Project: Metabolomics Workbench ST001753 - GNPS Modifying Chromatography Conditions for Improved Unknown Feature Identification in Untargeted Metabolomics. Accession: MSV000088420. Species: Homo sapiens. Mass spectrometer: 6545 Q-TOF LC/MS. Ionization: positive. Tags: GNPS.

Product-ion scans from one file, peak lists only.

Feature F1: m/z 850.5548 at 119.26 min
#mass/charge;Abundance
86.0956;0.025
599.5019;0.027
723.4929;0.053
782.5649;1.000
783.5690;0.198
850.5520;0.317

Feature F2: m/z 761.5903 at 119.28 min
#mass/charge;Abundance
184.0726;0.895
185.0758;0.136
761.5883;1.000

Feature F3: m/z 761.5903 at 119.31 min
#mass/charge;Abundance
184.0731;0.941
185.0764;0.140
761.5892;1.000

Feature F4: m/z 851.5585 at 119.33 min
#mass/charge;Abundance
146.9819;0.028
724.4944;0.045
782.5636;0.049
783.5693;1.000
784.5715;0.110
851.5559;0.266

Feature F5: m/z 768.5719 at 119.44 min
#mass/charge;Abundance
184.0725;0.357
341.3017;0.104
627.5336;1.000
628.5372;0.236

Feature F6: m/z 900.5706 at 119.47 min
#mass/charge;Abundance
86.0962;0.027
146.9824;0.028
773.5102;0.089
832.5809;1.000
833.5848;0.150
900.5677;0.390

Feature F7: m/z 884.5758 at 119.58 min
#mass/charge;Abundance
367.1943;0.021
757.5144;0.063
816.5859;1.000
817.5876;0.226
884.5735;0.107

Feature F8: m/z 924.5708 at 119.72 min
#mass/charge;Abundance
545.9528;0.055
673.5143;0.064
797.5016;0.060
798.5119;0.035
811.5492;0.021
833.5871;0.024
834.5979;0.039
836.5681;0.023
856.5786;1.000
856.9725;0.030
857.1199;0.027
857.5862;0.452
878.5388;0.069
924.5710;0.329

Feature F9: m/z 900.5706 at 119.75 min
#mass/charge;Abundance
773.5106;0.048
832.5818;1.000
833.5820;0.204
900.5699;0.314

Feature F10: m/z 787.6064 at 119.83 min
#mass/charge;Abundance
184.0728;0.684
185.0755;0.101
787.6040;1.000

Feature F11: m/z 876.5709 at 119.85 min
#mass/charge;Abundance
86.0962;0.029
146.9801;0.035
625.5073;0.031
749.5117;0.062
808.5811;1.000
809.5831;0.256
876.5674;0.396

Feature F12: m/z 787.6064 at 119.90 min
#mass/charge;Abundance
184.0721;0.778
185.0756;0.098
787.6039;1.000

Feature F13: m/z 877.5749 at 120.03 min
#mass/charge;Abundance
626.5194;0.031
750.5159;0.043
808.5797;0.056
809.5858;1.000
810.5854;0.114
877.5699;0.351

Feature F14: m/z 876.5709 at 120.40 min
#mass/charge;Abundance
46.0647;0.028
57.0696;0.024
86.0952;0.050
146.9807;0.022
430.9148;0.026
740.9296;0.023
749.5113;0.070
782.6113;0.029
808.5789;1.000
809.5876;0.172
876.5716;0.450

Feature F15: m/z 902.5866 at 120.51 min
#mass/charge;Abundance
651.5312;0.022
775.5220;0.044
834.5975;1.000
835.5988;0.198
902.5837;0.362

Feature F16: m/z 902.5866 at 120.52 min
#mass/charge;Abundance
651.5284;0.029
775.5234;0.062
834.5967;1.000
835.6005;0.188
902.5842;0.445

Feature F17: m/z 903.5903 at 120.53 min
#mass/charge;Abundance
86.0967;0.026
652.5406;0.027
776.5278;0.046
834.5963;0.042
835.6003;1.000
836.6031;0.110
903.5869;0.391

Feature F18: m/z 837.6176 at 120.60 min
#mass/charge;Abundance
86.0958;0.018
104.1072;0.011
184.0728;0.522
185.0770;0.091
653.5366;0.014
654.5302;0.012
769.5816;0.015
778.5320;0.044
837.6157;1.000

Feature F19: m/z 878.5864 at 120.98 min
#mass/charge;Abundance
751.5230;0.053
810.5977;1.000
811.6009;0.210
878.5847;0.409

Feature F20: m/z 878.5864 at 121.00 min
#mass/charge;Abundance
86.0952;0.025
627.5284;0.027
751.5226;0.056
810.5969;1.000
811.5998;0.200
878.5855;0.356

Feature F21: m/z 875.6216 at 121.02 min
#mass/charge;Abundance
86.0955;0.066
165.1578;0.022
624.5574;0.022
748.5645;0.095
807.6335;1.000
808.5733;0.049
808.6380;0.261
810.5914;0.024
875.6178;0.113

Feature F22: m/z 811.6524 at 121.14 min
#mass/charge;Abundance
184.0728;1.000
185.0755;0.021
752.5261;0.025

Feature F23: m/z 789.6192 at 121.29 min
#mass/charge;Abundance
184.0718;0.803
185.0752;0.139
237.0757;0.037
379.2071;0.021
524.3712;0.016
593.8884;0.018
789.6155;1.000

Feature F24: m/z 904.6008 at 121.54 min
#mass/charge;Abundance
81.0703;0.028
777.5372;0.048
836.6125;1.000
837.6138;0.202
904.5967;0.447

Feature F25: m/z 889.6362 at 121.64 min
#mass/charge;Abundance
161.0912;0.048
226.9501;0.063
706.5514;0.030
762.5601;0.035
763.5749;0.030
815.7003;0.031
821.4505;0.027
821.5237;0.021
821.6448;1.000
821.7458;0.028
822.6490;0.261
823.1255;0.020
825.1616;0.027
889.6332;0.129

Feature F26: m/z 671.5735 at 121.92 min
#mass/charge;Abundance
146.9749;0.007
184.0733;0.034
200.9466;0.010
303.2246;0.179
308.0292;0.015
330.9016;0.013
331.9147;0.034
399.8333;0.014
466.8814;0.017
467.8912;0.036
603.0250;0.013
654.4871;0.017
669.0227;0.036
671.5714;1.000

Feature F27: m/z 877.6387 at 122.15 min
#mass/charge;Abundance
626.5801;0.030
750.5740;0.078
809.6494;1.000
810.6511;0.239
877.6368;0.106

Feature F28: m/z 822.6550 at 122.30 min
#mass/charge;Abundance
86.0956;0.131
90.9749;0.027
184.0722;0.082
414.8696;0.041
652.5950;0.056
750.5810;0.073
751.5829;0.059
763.5703;0.028
776.5900;0.104
777.5941;0.049
809.6496;1.000
810.6511;0.430
811.6561;0.087
822.6476;0.085

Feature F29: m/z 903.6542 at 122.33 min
#mass/charge;Abundance
776.5920;0.065
835.6654;1.000
836.6696;0.285
903.6505;0.132

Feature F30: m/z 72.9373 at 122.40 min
#mass/charge;Abundance
42.9993;0.206
44.0501;0.382
45.0342;1.000
45.0595;0.035
55.9346;0.945
72.9385;0.735

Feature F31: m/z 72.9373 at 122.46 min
#mass/charge;Abundance
41.0376;0.127
43.0004;0.369
43.0161;0.067
43.0537;0.148
44.0500;0.301
45.0343;0.292
45.2340;0.022
46.1183;0.055
55.9348;0.802
55.9626;0.021
72.9377;1.000

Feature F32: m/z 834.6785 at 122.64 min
#mass/charge;Abundance
146.9824;0.027
184.0708;0.041
388.3601;0.026
463.2126;0.025
497.8636;0.049
537.4866;0.038
566.9624;0.019
652.5916;0.030
720.9708;0.024
776.5924;0.380
777.4620;0.014
809.6555;0.016
816.6428;0.020
834.6770;1.000

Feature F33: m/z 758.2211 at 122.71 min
#mass/charge;Abundance
73.0467;0.076
147.0647;0.128
221.0817;0.199
281.0496;1.000
282.0514;0.067
341.0131;0.262
355.0665;0.296
369.1221;0.060
415.0339;0.196
429.0877;0.543
430.0905;0.082
503.1062;0.862
504.1057;0.137
758.2204;0.931

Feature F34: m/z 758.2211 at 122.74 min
#mass/charge;Abundance
73.0458;0.085
147.0655;0.070
184.0739;0.050
221.0827;0.125
281.0496;1.000
282.0495;0.143
295.1030;0.100
341.0186;0.089
355.0671;0.145
415.0381;0.062
429.0876;0.469
503.1067;0.584
504.1062;0.140
758.2184;0.785

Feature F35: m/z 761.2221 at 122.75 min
#mass/charge;Abundance
104.1072;0.221
147.0647;0.203
184.0729;0.364
185.0670;0.157
281.0509;0.561
283.0476;0.189
355.0668;0.157
430.0883;0.239
432.0846;0.278
504.1064;0.219
505.1079;0.228
506.1034;0.256
539.8129;0.169
761.2191;1.000

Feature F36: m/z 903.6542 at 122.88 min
#mass/charge;Abundance
700.3901;0.026
776.5944;0.075
835.6638;1.000
836.6678;0.192
903.6512;0.180

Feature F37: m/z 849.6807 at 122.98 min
#mass/charge;Abundance
86.0956;0.105
184.0714;0.099
186.2178;0.086
187.2266;0.027
200.9488;0.024
318.1021;0.020
666.6064;0.055
667.6259;0.020
667.8056;0.019
781.5409;0.037
790.6106;0.111
815.4499;0.023
838.6103;0.016
849.6776;1.000

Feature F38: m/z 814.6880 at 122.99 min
#mass/charge;Abundance
184.0718;1.000
185.0775;0.224
786.5795;0.020
814.6861;0.591

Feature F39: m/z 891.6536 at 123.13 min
#mass/charge;Abundance
764.5826;0.053
823.6650;1.000
824.6655;0.177
891.6512;0.118

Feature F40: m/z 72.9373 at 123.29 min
#mass/charge;Abundance
41.0388;0.589
43.0367;0.199
44.0500;0.262
44.9980;0.157
45.0338;0.822
45.0534;0.356
45.2173;0.054
55.9349;0.842
55.9630;0.023
58.0666;0.144
72.9369;1.000

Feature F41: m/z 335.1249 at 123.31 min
#mass/charge;Abundance
228.8982;0.080
228.9861;0.166
303.1180;0.046
315.1649;0.251
315.2437;0.011
335.1208;1.000

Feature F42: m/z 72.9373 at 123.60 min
#mass/charge;Abundance
41.0377;0.118
42.0333;0.601
43.0176;0.289
43.0416;0.031
44.0487;1.000
45.0339;0.659
55.9335;0.215
57.0315;0.103
72.9371;0.575

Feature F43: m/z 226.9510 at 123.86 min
#mass/charge;Abundance
61.0373;0.047
73.0401;0.338
90.9772;1.000
100.1087;0.097
149.0923;0.088
151.0100;0.064
166.8621;0.146
167.0183;0.209
167.8606;0.118
168.0625;0.098

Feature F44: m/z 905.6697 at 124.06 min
#mass/charge;Abundance
778.6086;0.057
837.6821;1.000
838.6840;0.229
905.6711;0.162

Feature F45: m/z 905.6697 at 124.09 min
#mass/charge;Abundance
778.6042;0.064
837.6801;1.000
838.6829;0.227
905.6702;0.162

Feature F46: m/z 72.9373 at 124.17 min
#mass/charge;Abundance
42.0344;0.142
44.0126;0.129
44.0498;1.000
45.0338;0.509
45.2389;0.045
55.9337;0.379
56.0506;0.122
57.0573;0.124
72.9362;0.810

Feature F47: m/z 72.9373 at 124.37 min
#mass/charge;Abundance
42.0340;0.206
43.6028;0.028
44.0503;1.000
44.2113;0.049
44.9992;0.168
45.0337;0.639
55.9346;0.330
56.0496;0.258
57.0580;0.214
58.0539;0.243
72.9363;0.568

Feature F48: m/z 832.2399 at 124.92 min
#mass/charge;Abundance
184.0665;0.065
221.0828;0.354
250.9621;0.044
281.0497;0.281
295.1038;0.074
341.0110;0.063
355.0684;1.000
356.0714;0.118
429.0899;0.134
430.0895;0.061
503.1061;0.159
797.6553;0.051
828.7433;0.055
832.2430;0.865

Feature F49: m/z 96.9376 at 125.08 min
#mass/charge;Abundance
41.0383;0.711
47.0725;0.045
55.9452;1.000

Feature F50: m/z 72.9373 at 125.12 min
#mass/charge;Abundance
43.0183;0.112
44.0477;0.128
45.0332;0.590
45.0505;0.121
55.9340;0.528
56.0503;0.069
72.9367;1.000

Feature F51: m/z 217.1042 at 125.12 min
#mass/charge;Abundance
55.9335;0.583
84.9400;0.582
110.9694;1.000
111.0291;0.023
126.8783;0.109
139.0604;0.352
156.8673;0.915
156.9073;0.023
184.8680;0.101
217.1039;0.229

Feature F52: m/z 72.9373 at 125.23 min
#mass/charge;Abundance
43.0182;0.049
43.3682;0.024
44.0499;1.000
45.0335;0.304
55.9335;0.322
56.0479;0.030
56.0582;0.099
72.9364;0.770

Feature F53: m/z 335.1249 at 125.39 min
#mass/charge;Abundance
90.9766;0.086
147.0750;0.390
179.1419;0.110
228.9027;0.066
237.9593;0.289
279.1223;0.025
304.0999;0.059
335.1216;1.000

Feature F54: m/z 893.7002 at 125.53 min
#mass/charge;Abundance
60.0800;0.006
226.9524;0.021
508.8698;0.031
589.5217;0.016
789.5671;0.034
810.2745;0.011
825.6055;0.017
833.5716;0.009
888.1238;0.005
891.2910;0.017
893.6968;1.000

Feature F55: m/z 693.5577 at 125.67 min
#mass/charge;Abundance
60.0796;0.021
261.1056;0.013
325.2094;0.142
377.8246;0.029
421.8614;0.012
600.1001;0.020
634.1931;0.022
654.8091;0.027
658.5051;0.012
659.5515;0.029
661.1238;0.019
663.4572;0.016
673.2336;0.014
693.5550;1.000

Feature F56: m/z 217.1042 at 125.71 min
#mass/charge;Abundance
55.9330;1.000
64.9770;0.227
67.0518;0.421
71.0480;0.738
84.9361;0.477
88.0739;0.366
89.0728;0.901
140.8677;0.152
156.8627;0.429
170.8648;0.948
170.9046;0.082
184.8666;0.274
184.8814;0.160
189.1198;0.643

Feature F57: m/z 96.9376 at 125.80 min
#mass/charge;Abundance
43.0176;0.564
54.9362;0.043
55.9453;1.000

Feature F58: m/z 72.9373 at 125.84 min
#mass/charge;Abundance
42.0342;0.391
42.9997;0.072
44.0504;1.000
45.0149;0.072
45.0339;0.322
45.0541;0.128
45.0652;0.081
55.9345;0.508
56.0479;0.143
57.0584;0.109
70.0632;0.056
71.0739;0.125
72.9368;0.684

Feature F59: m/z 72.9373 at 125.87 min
#mass/charge;Abundance
41.0381;0.141
44.0497;0.198
44.9960;0.036
45.0338;0.594
45.0526;0.146
45.2662;0.070
55.9346;0.565
72.9370;1.000

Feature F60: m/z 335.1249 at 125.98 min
#mass/charge;Abundance
91.0522;0.125
198.8764;0.204
228.9810;0.104
229.8040;0.090
259.9236;0.019
303.1532;0.319
335.1217;1.000
